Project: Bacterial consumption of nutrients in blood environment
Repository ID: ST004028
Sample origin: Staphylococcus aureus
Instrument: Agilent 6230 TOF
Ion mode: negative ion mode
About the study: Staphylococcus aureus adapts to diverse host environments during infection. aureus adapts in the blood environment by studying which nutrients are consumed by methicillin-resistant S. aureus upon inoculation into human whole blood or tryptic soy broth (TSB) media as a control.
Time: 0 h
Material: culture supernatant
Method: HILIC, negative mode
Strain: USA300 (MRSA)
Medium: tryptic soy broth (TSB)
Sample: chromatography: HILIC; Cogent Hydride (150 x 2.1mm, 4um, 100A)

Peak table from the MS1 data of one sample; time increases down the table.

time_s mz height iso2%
703 356.155 1.1e4 -
703 414.242 1.1e4 -
703 419.163 9.1e3 -
703 577.301 8.5e3 -
703 520.216 7.1e3 -
703 441.056 6.9e3 -
704 339.091 4.5e4 -
704 454.232 4.2e4 -
704 463.285 4.1e4 -
704 1158.093 3.4e4 -
704 472.243 1.6e4 -
704 588.331 1.6e4 -
704 317.180 1.3e4 -
704 469.279 1.1e4 -
704 589.325 8.6e3 -
704 329.115 8.5e3 -
704 616.309 7.9e3 -
704 262.078 7.5e3 -
704 610.313 6.9e3 -
705 352.109 5.5e4 -
705 298.150 3.9e4 -
705 367.154 2.8e4 -
705 433.275 2.5e4 -
705 448.232 2.0e4 -
705 304.101 1.8e4 -
705 365.109 1.6e4 -
705 279.128 1.5e4 -
705 274.093 1.2e4 -
705 398.247 1.2e4 -
705 301.112 1.2e4 -
705 306.092 9.9e3 -
705 396.195 9.4e3 -
705 666.294 9.0e3 -
705 377.194 6.4e3 -
706 288.121 5.7e4 33
706 855.492 4.4e4 20
706 112.039 2.9e4 -
706 490.244 2.5e4 -
706 268.053 2.2e4 -
706 353.157 2.2e4 -
706 600.321 1.9e4 -
706 394.184 1.4e4 -
706 479.274 1.3e4 -
706 368.116 1.0e4 -
706 342.140 9.4e3 -
706 355.151 8.6e3 -
706 315.136 8.0e3 -
706 648.333 7.3e3 -
707 346.124 3.9e4 -
707 470.227 2.7e4 -
707 691.379 1.6e4 -
707 513.300 1.1e4 -
707 440.211 1.0e4 -
707 287.170 9.5e3 -
707 529.215 7.8e3 -
707 437.185 6.6e3 -
708 580.203 5.4e4 12
708 682.326 5.4e4 18
708 512.217 2.7e4 -
708 502.190 2.6e4 -
708 654.364 2.4e4 -
708 574.323 2.4e4 -
708 704.308 2.0e4 -
708 210.966 1.9e4 -
708 323.147 1.5e4 -
708 889.463 1.5e4 -
708 478.237 1.1e4 -
708 350.180 1.0e4 -
708 911.444 9.8e3 -
708 677.351 9.0e3 -
708 752.387 8.7e3 -
708 423.147 6.7e3 -
708 638.163 6.5e3 -
709 424.197 1.8e4 -
709 504.191 1.2e4 -
709 279.068 9.5e3 -
709 464.204 9.0e3 -
709 606.288 9.0e3 -
709 570.177 8.6e3 -
709 413.174 7.5e3 -
709 282.959 6.5e3 -
710 293.052 3.8e4 -
710 531.260 2.6e4 -
710 347.172 1.1e4 -
710 248.041 7.7e3 -
710 771.283 7.4e3 -
710 217.042 6.6e3 -
711 370.139 2.2e4 -
711 383.165 1.6e4 -
711 749.296 1.3e4 38
711 1042.502 1.2e4 -
711 701.332 1.1e4 -
711 90.137 9.6e3 -
711 547.259 8.7e3 -
711 1064.485 7.5e3 -
711 278.964 7.5e3 -
712 370.088 4.9e4 -
712 202.118 3.2e4 -
712 339.134 2.3e4 -
712 316.111 2.1e4 -
712 438.075 1.5e4 -
712 428.046 1.2e4 -
712 378.186 9.7e3 -
712 362.058 9.4e3 -
712 564.249 8.8e3 -
712 627.194 8.4e3 -
712 399.165 8.0e3 -
712 350.030 6.6e3 -
713 294.067 3.6e4 -
713 494.195 2.5e4 -
713 360.058 2.3e4 -
713 240.092 1.4e4 -
713 354.062 1.2e4 -
713 629.258 1.0e4 -
713 549.176 9.8e3 -
713 1021.609 7.8e3 -
713 280.962 7.7e3 -
713 495.210 7.1e3 -
713 552.154 7.1e3 -
715 144.922 4.4e4 -
715 134.889 3.4e4 -
715 369.150 1.2e4 -
715 506.205 9.6e3 -
715 407.174 6.8e3 -
716 228.058 1.1e4 -
717 134.864 4.0e4 -
718 173.830 3.0e4 -
718 520.219 1.8e4 -
718 396.113 1.8e4 -
718 246.852 1.0e4 -
719 176.825 4.8e4 -
719 778.481 1.1e4 -
719 175.827 9.2e3 -
719 250.846 8.2e3 -
719 403.199 7.9e3 -
719 184.857 7.2e3 -
720 180.861 2.5e4 77
720 178.862 2.1e4 -
720 138.868 6.4e3 -
721 760.398 2.3e4 -
721 136.868 2.0e4 -
721 148.949 7.3e3 -
721 190.928 6.7e3 -
722 278.127 6.4e3 -
723 90.136 1.0e4 -
723 388.184 1.0e4 -
723 126.880 9.1e3 -
723 378.918 6.7e3 -
724 232.917 8.2e3 -
724 187.860 7.8e3 -
724 128.877 6.7e3 -
725 174.955 3.2e4 -
725 238.857 1.8e4 -
725 240.854 1.1e4 -
726 134.868 4.5e4 -
726 402.198 3.5e4 -
726 519.268 1.8e4 -
726 541.252 1.3e4 -
726 551.279 9.8e3 -
726 521.263 7.1e3 -
726 721.384 6.9e3 -
727 384.224 4.6e4 -
727 858.388 1.2e4 53
727 761.407 1.1e4 -
727 442.183 1.0e4 -
727 647.334 9.2e3 -
727 242.942 8.7e3 -
727 452.212 7.3e3 -
727 520.266 6.9e3 -
728 420.200 3.1e4 40
728 800.429 2.2e4 16
728 498.214 1.3e4 -
728 748.314 1.0e4 -
728 520.199 9.2e3 -
728 868.417 7.0e3 -
729 995.493 2.0e4 21
729 836.413 1.1e4 47
729 606.280 9.2e3 29
729 637.314 8.5e3 -
729 622.322 6.5e3 -
730 523.323 4.7e4 7
730 591.307 8.0e3 -
731 559.299 1.8e4 41
731 581.278 1.1e4 84
732 237.983 4.9e4 -
732 112.937 1.5e4 -
732 90.133 9.8e3 -
732 445.236 6.9e3 -
733 295.111 1.9e4 -
733 251.113 1.9e4 -
733 259.140 1.4e4 -
733 502.227 8.6e3 -
733 491.239 7.3e3 -
734 365.108 9.4e3 -
734 349.163 8.8e3 -
734 287.090 7.5e3 -
734 598.285 7.1e3 -
735 360.187 2.9e4 -
735 396.164 2.9e4 36
735 537.263 9.2e3 -
